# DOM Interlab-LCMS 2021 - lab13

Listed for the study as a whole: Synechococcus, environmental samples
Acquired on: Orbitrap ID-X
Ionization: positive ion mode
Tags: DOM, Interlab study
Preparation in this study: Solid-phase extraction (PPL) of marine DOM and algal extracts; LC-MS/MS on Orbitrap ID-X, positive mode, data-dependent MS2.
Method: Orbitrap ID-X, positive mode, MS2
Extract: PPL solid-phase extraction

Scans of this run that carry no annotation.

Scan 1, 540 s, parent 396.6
229.4: 100
379.6: 28
347.5: 26
361.5: 16
301.4: 16
319.5: 15
287.4: 15
365.5: 15
219.4: 12
329.5: 12
333.5: 12
305.4: 11
347.5: 10
245.4: 10

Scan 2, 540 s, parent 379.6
365.5: 100
303.5: 69
289.4: 62
243.3: 62
365.6: 62
349.5: 61
347.5: 57
303.4: 56
271.4: 55
215.3: 54
261.4: 54
347.5: 53
321.5: 52
201.3: 50

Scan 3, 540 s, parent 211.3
95.1: 100
211.3: 50
133.2: 46
151.3: 46
179.3: 42
137.2: 41
193.3: 29
91.1: 29
81.2: 27
105.2: 24
97.2: 22
93.2: 20
81.1: 20
57.1: 20

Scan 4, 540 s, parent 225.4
95.1: 100
165.3: 35
193.3: 32
109.2: 24
147.3: 23
133.2: 23
225.4: 23
119.2: 22
105.2: 20
151.3: 20
225.4: 19
165.3: 19
91.1: 19
81.2: 18

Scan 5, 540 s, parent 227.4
149.2: 100
111.2: 87
209.4: 80
149.3: 56
121.2: 44
195.3: 41
191.3: 34
107.2: 33
93.2: 32
163.3: 29
79.1: 27
133.2: 26
81.2: 26
167.3: 21

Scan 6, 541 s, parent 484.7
435.6: 100
449.6: 72
467.7: 67
417.6: 66
389.5: 65
375.5: 56
449.7: 55
403.5: 49
417.6: 48
357.5: 48
407.6: 45
435.6: 43
467.7: 40
389.6: 37

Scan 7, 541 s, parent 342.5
293.4: 100
275.4: 44
105.2: 30
325.5: 28
247.4: 25
163.2: 21
233.3: 20
187.3: 19
165.3: 17
215.3: 16
205.3: 15
151.2: 15
261.4: 14
294.4: 12

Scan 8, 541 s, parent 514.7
449.6: 100
467.6: 88
481.7: 88
467.7: 80
435.6: 66
421.6: 62
389.5: 62
407.5: 56
449.6: 54
468.6: 51
421.6: 50
375.5: 49
407.6: 46
357.5: 46

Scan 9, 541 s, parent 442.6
395.6: 100
377.5: 72
409.6: 65
395.5: 60
317.5: 52
349.5: 51
335.5: 49
427.6: 48
303.4: 41
363.5: 40
367.5: 38
331.5: 35
367.5: 34
335.4: 32

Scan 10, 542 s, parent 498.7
449.6: 100
431.6: 73
463.7: 73
481.7: 62
371.5: 55
389.5: 54
449.6: 50
403.6: 46
417.6: 40
463.7: 39
450.6: 38
343.5: 35
421.6: 34
399.5: 34

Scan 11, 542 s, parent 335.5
335.5: 100
100.2: 89
303.5: 73
335.5: 52
275.4: 51
335.6: 49
215.3: 47
285.4: 47
229.3: 44
70.1: 42
243.3: 40
114.2: 38
303.4: 38
317.5: 37

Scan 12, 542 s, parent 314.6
114.2: 100
158.3: 49
140.2: 19
149.2: 14
191.3: 14
177.3: 14
109.2: 14
265.4: 13
223.3: 13
95.2: 11
205.3: 11
255.4: 10
251.3: 10
237.3: 10

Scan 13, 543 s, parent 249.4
85.0: 100
249.4: 65
189.3: 56
189.3: 43
144.1: 42
207.3: 40
126.1: 36
249.4: 31
95.1: 28
111.2: 27
161.3: 26
105.2: 26
173.5: 25
147.3: 24

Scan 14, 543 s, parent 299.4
267.4: 100
207.3: 77
249.4: 55
189.3: 49
161.3: 45
235.3: 41
239.4: 36
221.3: 35
95.2: 32
107.2: 31
179.3: 29
217.3: 28
299.5: 27
207.3: 26

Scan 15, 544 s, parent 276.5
195.3: 100
149.2: 76
111.2: 75
227.4: 73
177.3: 16
121.2: 15
181.3: 15
131.2: 12
107.2: 9
217.3: 6
259.4: 5
276.5: 5
185.2: 4
244.3: 4

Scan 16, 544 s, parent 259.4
111.2: 100
149.2: 94
195.3: 74
121.2: 30
131.2: 20
177.3: 16
107.2: 16
227.4: 15
181.3: 13
93.2: 9
259.4: 9
67.1: 8
79.1: 7
167.3: 7

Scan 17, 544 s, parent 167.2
85.0: 100
167.2: 23
103.1: 17
126.1: 17
107.2: 15
144.1: 12
79.1: 10
167.3: 9
57.0: 9
121.1: 8
121.2: 8
93.2: 7
149.2: 7
107.2: 6

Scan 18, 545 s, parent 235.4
235.5: 100
235.4: 62
203.3: 56
235.4: 51
175.2: 48
175.3: 37
119.2: 36
89.1: 33
235.3: 28
133.2: 24
107.2: 23
147.2: 22
161.3: 20
161.2: 20

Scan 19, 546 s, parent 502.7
467.7: 100
453.6: 90
435.6: 87
407.6: 74
421.6: 67
453.6: 59
403.5: 58
435.6: 58
375.5: 56
393.5: 56
467.7: 52
425.6: 50
454.6: 46
468.7: 45

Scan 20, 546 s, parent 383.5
335.5: 100
367.5: 94
245.4: 93
291.4: 85
305.4: 83
273.4: 83
349.5: 74
231.3: 72
289.4: 64
335.4: 61
217.3: 60
351.5: 59
263.4: 58
307.5: 55

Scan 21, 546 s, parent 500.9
117.2: 100
175.3: 53
483.8: 46
451.6: 30
465.7: 29
433.6: 26
233.4: 26
451.6: 25
484.8: 21
433.6: 18
483.7: 17
405.6: 17
391.5: 15
373.5: 15

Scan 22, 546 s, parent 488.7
439.6: 100
421.6: 99
421.6: 76
439.6: 70
453.7: 67
453.6: 65
407.5: 58
361.5: 57
407.6: 55
379.5: 54
393.5: 50
389.5: 50
361.5: 47
333.5: 43

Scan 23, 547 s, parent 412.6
145.2: 100
73.1: 62
363.5: 42
395.6: 25
377.5: 23
335.5: 22
303.4: 22
317.5: 22
345.5: 22
331.4: 16
285.4: 16
321.5: 15
257.4: 15
377.6: 14

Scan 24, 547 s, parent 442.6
393.5: 100
425.6: 74
407.6: 53
375.5: 50
347.5: 46
333.5: 45
365.5: 45
315.4: 37
407.6: 37
361.5: 36
351.5: 31
375.6: 30
379.6: 28
393.6: 28

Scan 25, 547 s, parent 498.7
449.6: 100
431.6: 69
463.7: 62
481.7: 52
449.6: 44
403.6: 44
371.5: 40
389.5: 38
417.6: 37
173.5: 32
431.6: 31
450.6: 31
421.6: 30
498.8: 29

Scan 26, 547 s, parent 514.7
465.6: 100
447.6: 70
479.7: 66
479.7: 59
447.6: 55
131.2: 52
405.6: 51
387.5: 50
466.6: 48
433.6: 46
465.6: 43
419.6: 42
465.7: 41
437.6: 38

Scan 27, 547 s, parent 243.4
243.4: 100
161.3: 74
165.3: 56
193.3: 44
179.3: 42
147.3: 41
93.2: 39
95.2: 38
57.1: 35
189.3: 27
133.2: 26
81.2: 26
119.2: 25
123.2: 24

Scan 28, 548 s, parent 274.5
161.3: 100
95.2: 74
207.3: 59
225.4: 51
143.2: 48
123.2: 33
81.2: 32
163.3: 31
165.3: 27
121.2: 25
274.5: 23
129.2: 22
239.4: 20
111.2: 19

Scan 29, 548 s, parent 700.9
113.1: 100
103.1: 49
243.3: 35
163.2: 9
85.1: 8
391.5: 7
131.2: 7
293.4: 6
173.5: 6
423.5: 6
114.1: 6
261.3: 5
244.3: 5
701.1: 5

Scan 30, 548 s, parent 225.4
95.2: 100
109.2: 97
193.3: 76
121.2: 72
165.3: 54
137.2: 49
57.1: 47
119.2: 43
151.2: 42
147.3: 41
123.2: 40
93.2: 40
95.1: 38
67.1: 36

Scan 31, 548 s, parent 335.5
305.4: 100
217.3: 92
259.4: 80
277.4: 78
231.3: 77
245.4: 75
203.3: 70
273.3: 69
199.3: 67
161.3: 62
231.4: 61
305.5: 59
189.3: 58
287.4: 56

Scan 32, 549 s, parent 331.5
331.6: 100
257.4: 72
201.3: 41
163.3: 40
155.2: 28
331.5: 25
81.2: 22
95.2: 21
107.2: 21
271.4: 19
331.5: 19
181.3: 16
247.4: 16
121.2: 15

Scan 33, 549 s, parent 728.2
728.2: 100
710.1: 17
711.2: 11
692.1: 5
693.1: 3
674.1: 2
173.5: 1
675.1: 1
728.3: 1

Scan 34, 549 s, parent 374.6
374.6: 100
307.5: 82
325.5: 55
177.3: 46
167.2: 45
275.4: 44
265.4: 33
261.4: 33
339.5: 32
187.3: 31
297.4: 30
229.3: 29
142.3: 28
325.5: 28

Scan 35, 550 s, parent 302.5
253.4: 100
207.3: 61
235.4: 55
217.3: 26
189.3: 24
271.4: 23
139.2: 19
123.2: 17
171.3: 16
285.5: 14
147.3: 14
302.5: 13
113.2: 9
165.3: 9

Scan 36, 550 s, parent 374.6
374.6: 100
325.5: 90
307.5: 83
265.4: 77
275.4: 65
177.3: 65
297.4: 62
167.2: 61
247.3: 55
293.4: 49
225.4: 47
307.4: 46
142.3: 44
229.3: 44

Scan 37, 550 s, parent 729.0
729.2: 100
711.2: 15
712.2: 5
693.1: 5
729.1: 3
729.0: 2
173.5: 2
694.1: 2
153.2: 1
146.9: 1
167.2: 1
675.1: 1
95.1: 1
146.8: 1

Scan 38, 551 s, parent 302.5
253.4: 100
207.3: 69
235.4: 66
217.3: 35
189.3: 31
302.5: 20
139.2: 20
285.5: 19
271.4: 17
253.4: 16
207.3: 15
147.3: 14
123.2: 14
165.3: 14

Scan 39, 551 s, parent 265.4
247.4: 100
265.4: 72
205.3: 69
265.4: 66
233.3: 50
247.4: 47
93.2: 47
205.3: 45
187.3: 41
191.3: 39
159.3: 38
131.2: 37
109.2: 35
145.2: 33

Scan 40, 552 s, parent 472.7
425.6: 100
407.6: 90
347.5: 70
439.6: 67
393.5: 60
379.6: 60
425.6: 58
375.5: 51
365.5: 43
173.5: 43
315.4: 42
365.5: 39
319.5: 38
329.5: 37

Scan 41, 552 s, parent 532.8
173.5: 100
451.6: 85
483.7: 84
465.6: 81
405.6: 67
433.6: 62
437.6: 56
497.7: 52
515.7: 51
483.6: 51
345.5: 50
498.7: 46
373.5: 44
391.5: 44

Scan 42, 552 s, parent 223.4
114.1: 100
223.4: 88
173.5: 82
163.3: 78
177.3: 64
107.2: 52
149.2: 51
135.2: 47
121.2: 47
160.1: 45
155.1: 44
145.2: 42
191.3: 42
93.2: 42

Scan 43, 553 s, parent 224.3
114.1: 100
224.4: 96
93.2: 60
142.1: 54
165.2: 38
121.2: 25
160.1: 22
79.1: 19
91.1: 15
132.1: 13
58.1: 12
224.4: 12
165.3: 11
183.2: 11

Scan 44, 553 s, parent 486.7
437.6: 100
419.6: 83
451.6: 70
391.6: 68
359.5: 63
377.5: 56
405.6: 54
437.6: 52
387.5: 52
469.7: 47
438.6: 44
299.4: 40
377.5: 39
331.5: 36

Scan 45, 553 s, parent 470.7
421.6: 100
421.6: 83
435.6: 81
403.6: 69
453.7: 64
453.6: 58
375.5: 54
393.5: 51
375.6: 49
361.5: 48
435.6: 43
361.5: 42
357.5: 42
393.6: 42

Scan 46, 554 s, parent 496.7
447.6: 100
461.7: 87
447.6: 82
479.7: 72
461.6: 72
479.7: 67
429.6: 66
419.6: 55
401.6: 50
387.5: 49
429.6: 48
401.6: 45
415.6: 41
341.5: 41

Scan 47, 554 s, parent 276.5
195.3: 100
227.4: 84
213.3: 73
149.2: 39
153.2: 39
131.2: 34
167.3: 34
181.3: 22
121.2: 21
107.2: 16
139.2: 15
125.2: 14
133.2: 9
177.3: 9

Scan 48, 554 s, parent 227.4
195.3: 100
153.2: 86
167.3: 83
125.2: 71
131.2: 65
149.2: 64
121.2: 59
107.2: 57
139.2: 38
213.3: 34
209.4: 33
81.2: 30
91.1: 30
93.2: 27

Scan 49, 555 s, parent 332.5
233.3: 100
265.4: 61
205.3: 43
251.4: 30
187.3: 25
215.3: 18
332.6: 18
159.3: 12
234.4: 11
283.4: 9
297.5: 8
149.2: 8
169.3: 8
273.4: 8

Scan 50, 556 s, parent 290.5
195.3: 100
241.4: 94
223.4: 82
177.3: 70
183.3: 58
205.3: 47
153.3: 34
111.2: 30
231.3: 27
255.4: 24
290.5: 24
259.4: 23
217.3: 22
273.4: 22

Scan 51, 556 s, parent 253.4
207.3: 100
235.4: 87
217.3: 66
189.3: 53
111.2: 48
171.3: 46
151.2: 38
221.3: 36
105.2: 34
253.4: 34
119.2: 29
133.2: 24
147.3: 24
137.2: 24

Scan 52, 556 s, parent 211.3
137.2: 100
133.2: 64
151.3: 55
179.3: 45
161.3: 29
211.4: 28
91.1: 23
105.2: 20
81.2: 18
211.3: 16
119.2: 15
67.1: 12
95.1: 11
109.2: 10

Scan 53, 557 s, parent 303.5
254.4: 100
236.4: 44
208.3: 31
173.5: 30
303.5: 27
218.3: 23
253.4: 14
303.5: 13
190.3: 11
243.4: 11
243.3: 9
303.4: 9
172.3: 8
207.3: 7

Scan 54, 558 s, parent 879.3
173.5: 100
879.3: 13
504.0: 10
525.0: 9
202.1: 9
365.7: 8
373.4: 8
209.1: 7
201.3: 7
261.2: 7
129.7: 6
104.3: 5
104.8: 5
108.6: 5

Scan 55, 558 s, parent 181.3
181.3: 100
135.3: 29
163.3: 23
107.2: 21
121.2: 13
93.2: 11
95.2: 9
145.2: 8
139.2: 5
81.2: 5
79.1: 3
121.2: 3
123.2: 3
59.1: 3

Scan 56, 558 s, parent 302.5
253.4: 100
235.4: 56
207.3: 36
217.3: 28
189.3: 17
171.3: 14
111.2: 10
225.4: 9
199.3: 9
151.2: 8
135.3: 8
111.2: 7
157.3: 6
143.2: 6

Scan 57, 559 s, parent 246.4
215.3: 100
133.2: 48
151.3: 26
179.3: 15
161.3: 13
229.4: 10
109.2: 9
91.1: 8
197.3: 6
246.5: 5
107.2: 5
211.3: 5
105.2: 4
67.1: 4

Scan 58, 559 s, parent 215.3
133.2: 100
215.3: 69
151.3: 51
109.2: 31
91.1: 27
161.3: 25
197.3: 20
105.2: 18
67.1: 18
107.2: 16
81.2: 11
179.3: 11
93.2: 8
119.2: 7

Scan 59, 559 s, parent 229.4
134.2: 100
216.3: 97
152.3: 48
162.3: 38
180.3: 33
198.3: 24
110.2: 23
133.2: 22
92.1: 18
91.1: 15
151.3: 12
109.2: 11
144.2: 10
108.2: 10

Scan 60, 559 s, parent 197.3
133.2: 100
91.1: 57
105.2: 46
67.1: 42
109.2: 37
151.3: 35
81.2: 29
107.2: 27
161.3: 22
197.3: 17
119.2: 16
55.1: 16
93.2: 15
137.2: 15

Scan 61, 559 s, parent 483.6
483.6: 100
435.6: 40
417.6: 27
449.6: 26
467.7: 21
389.5: 21
449.7: 20
357.5: 17
275.5: 17
435.6: 17
107.2: 17
407.6: 17
375.5: 16
93.2: 15

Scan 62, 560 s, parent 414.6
367.5: 100
339.5: 63
349.5: 54
307.4: 53
367.5: 47
381.6: 46
335.4: 41
321.5: 40
349.5: 40
325.5: 37
289.4: 36
399.6: 33
247.3: 32
289.4: 32

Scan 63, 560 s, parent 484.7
435.6: 100
417.6: 58
375.5: 56
279.5: 55
467.7: 54
449.7: 53
449.6: 52
95.2: 51
417.6: 51
435.6: 49
407.6: 49
389.5: 42
484.6: 39
357.5: 37

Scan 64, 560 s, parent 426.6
377.5: 100
409.6: 88
391.6: 66
331.5: 63
359.5: 60
317.5: 50
349.5: 48
299.4: 42
271.4: 34
345.5: 32
363.5: 29
289.4: 27
409.6: 26
335.5: 25

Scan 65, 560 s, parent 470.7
421.6: 100
421.6: 92
403.6: 79
435.6: 77
375.6: 65
453.7: 60
101.2: 56
375.5: 52
361.5: 51
453.6: 51
343.5: 49
389.5: 44
435.6: 43
343.5: 42

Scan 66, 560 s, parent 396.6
336.5: 100
276.4: 67
262.4: 52
95.2: 44
379.6: 37
347.5: 36
217.3: 32
294.5: 30
201.3: 30
245.4: 29
287.4: 26
145.2: 24
319.5: 23
365.5: 23

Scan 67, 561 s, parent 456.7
407.6: 100
389.5: 67
439.6: 65
421.6: 63
361.5: 51
347.5: 48
329.5: 45
379.6: 44
375.5: 41
365.5: 35
301.4: 35
407.5: 33
357.5: 29
379.5: 29

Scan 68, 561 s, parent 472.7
423.6: 100
363.5: 56
437.6: 53
377.5: 53
405.6: 52
455.6: 50
345.5: 47
391.5: 47
405.6: 44
437.7: 35
423.6: 34
395.6: 34
317.5: 34
331.4: 32

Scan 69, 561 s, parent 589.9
589.8: 100
173.5: 59
589.8: 33
523.7: 25
509.7: 24
541.7: 24
491.6: 22
523.7: 21
573.8: 16
555.8: 16
431.6: 16
463.6: 15
153.2: 14
505.7: 13

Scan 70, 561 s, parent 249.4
191.3: 100
59.1: 65
163.3: 60
145.2: 54
149.2: 35
173.3: 34
135.2: 34
219.3: 32
177.3: 31
107.2: 31
191.3: 29
81.2: 27
233.3: 27
95.2: 27

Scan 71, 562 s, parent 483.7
435.6: 100
483.6: 69
449.6: 61
467.7: 58
417.6: 56
389.5: 47
407.6: 39
449.7: 37
375.5: 35
357.5: 34
435.6: 33
403.5: 31
417.6: 29
329.5: 26

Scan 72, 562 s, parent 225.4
225.4: 100
149.2: 32
193.3: 31
165.3: 28
225.4: 27
95.2: 25
147.3: 21
81.2: 19
207.4: 18
123.2: 16
105.2: 16
109.2: 14
165.3: 14
183.3: 13

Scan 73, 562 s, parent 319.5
245.4: 100
319.5: 91
259.4: 66
287.4: 47
319.5: 44
227.3: 40
199.3: 40
171.3: 39
301.4: 34
213.3: 33
185.3: 32
157.3: 32
241.4: 31
279.4: 29

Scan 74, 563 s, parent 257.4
225.4: 100
193.3: 36
225.3: 24
95.2: 23
165.3: 23
81.2: 20
221.4: 19
123.2: 18
147.3: 16
193.4: 16
165.3: 16
161.3: 13
121.2: 13
109.2: 13

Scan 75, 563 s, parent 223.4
182.3: 100
114.1: 33
181.3: 23
142.1: 20
163.3: 20
149.2: 18
107.2: 16
223.4: 15
93.2: 14
163.2: 12
223.4: 12
164.3: 11
136.3: 10
121.2: 9

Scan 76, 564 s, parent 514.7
467.7: 100
467.6: 94
449.6: 91
481.7: 79
435.6: 71
389.5: 66
417.6: 58
421.6: 53
421.6: 52
357.5: 49
389.5: 47
435.6: 45
407.5: 45
499.7: 45

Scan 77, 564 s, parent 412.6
363.5: 100
395.6: 73
335.5: 58
303.4: 56
317.5: 52
377.5: 48
363.5: 39
345.5: 39
285.4: 38
377.6: 37
275.4: 37
331.4: 35
345.5: 32
395.6: 32

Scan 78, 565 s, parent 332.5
265.4: 100
233.3: 73
205.3: 39
149.2: 19
251.4: 15
266.4: 11
332.6: 10
187.3: 8
215.3: 8
297.5: 8
169.3: 7
273.4: 6
234.4: 6
125.2: 6

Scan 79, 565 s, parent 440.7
391.6: 100
423.6: 77
405.6: 71
373.5: 59
345.5: 55
331.5: 44
391.5: 42
423.6: 40
313.5: 37
363.5: 36
409.6: 29
377.5: 28
359.5: 28
285.4: 26

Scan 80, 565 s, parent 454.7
405.6: 100
437.6: 74
419.6: 61
405.6: 58
345.5: 58
387.6: 56
454.8: 54
419.6: 53
377.5: 53
437.7: 52
359.5: 51
387.5: 46
317.5: 37
327.4: 37

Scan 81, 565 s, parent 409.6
393.6: 100
409.6: 97
375.6: 82
359.5: 79
377.5: 78
361.5: 77
331.5: 74
359.5: 74
299.4: 69
317.5: 67
271.4: 67
393.5: 66
289.4: 56
315.5: 56

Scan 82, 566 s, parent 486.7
421.6: 100
439.6: 87
439.6: 78
453.7: 72
407.6: 64
407.5: 57
389.5: 53
361.5: 50
379.5: 48
411.6: 46
421.6: 45
329.5: 42
393.6: 40
301.4: 38

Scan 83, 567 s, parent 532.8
173.5: 100
483.7: 96
465.6: 84
497.7: 82
451.6: 67
532.9: 60
405.6: 57
433.6: 55
532.7: 51
373.5: 49
515.7: 48
423.6: 46
391.5: 45
532.7: 43

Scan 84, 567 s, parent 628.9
613.0: 100
581.8: 85
173.5: 78
595.0: 69
173.5: 66
595.8: 56
531.7: 53
614.1: 52
503.7: 49
563.8: 48
471.6: 42
549.7: 40
429.6: 39
261.4: 39

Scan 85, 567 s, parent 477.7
477.7: 100
477.6: 68
191.2: 45
461.6: 35
461.7: 34
443.6: 31
445.7: 30
477.7: 27
429.6: 24
429.6: 22
443.6: 20
445.6: 19
383.6: 19
460.7: 19

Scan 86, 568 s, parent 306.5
165.3: 100
229.4: 74
179.3: 70
189.3: 56
225.3: 52
147.2: 50
119.2: 46
193.3: 45
211.3: 38
257.4: 28
306.5: 22
137.2: 19
197.3: 18
83.2: 16

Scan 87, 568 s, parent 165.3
165.3: 100
165.3: 44
137.2: 41
119.2: 37
105.2: 29
67.1: 28
91.1: 25
95.1: 24
147.2: 24
81.2: 20
109.2: 18
123.2: 18
109.2: 16
93.2: 15

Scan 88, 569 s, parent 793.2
173.5: 100
173.5: 19
793.1: 14
411.6: 13
293.4: 13
151.9: 12
551.7: 11
232.3: 11
265.5: 11
135.2: 11
243.1: 10
312.7: 10
107.2: 10
151.2: 10

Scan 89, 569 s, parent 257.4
221.4: 100
147.3: 58
193.3: 54
239.4: 45
175.3: 39
119.2: 28
175.3: 24
123.2: 22
133.2: 22
173.5: 20
193.4: 20
95.2: 19
81.2: 19
165.3: 17

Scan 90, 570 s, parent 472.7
423.6: 100
363.5: 55
405.6: 53
437.6: 47
391.5: 47
455.6: 46
345.5: 46
377.5: 44
405.6: 44
395.6: 38
373.5: 35
317.5: 35
423.6: 34
303.4: 30

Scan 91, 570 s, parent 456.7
409.6: 100
409.6: 75
391.6: 61
423.6: 47
381.5: 45
349.5: 44
331.5: 43
441.6: 41
363.5: 40
391.5: 37
359.5: 35
377.5: 34
377.5: 32
381.6: 31
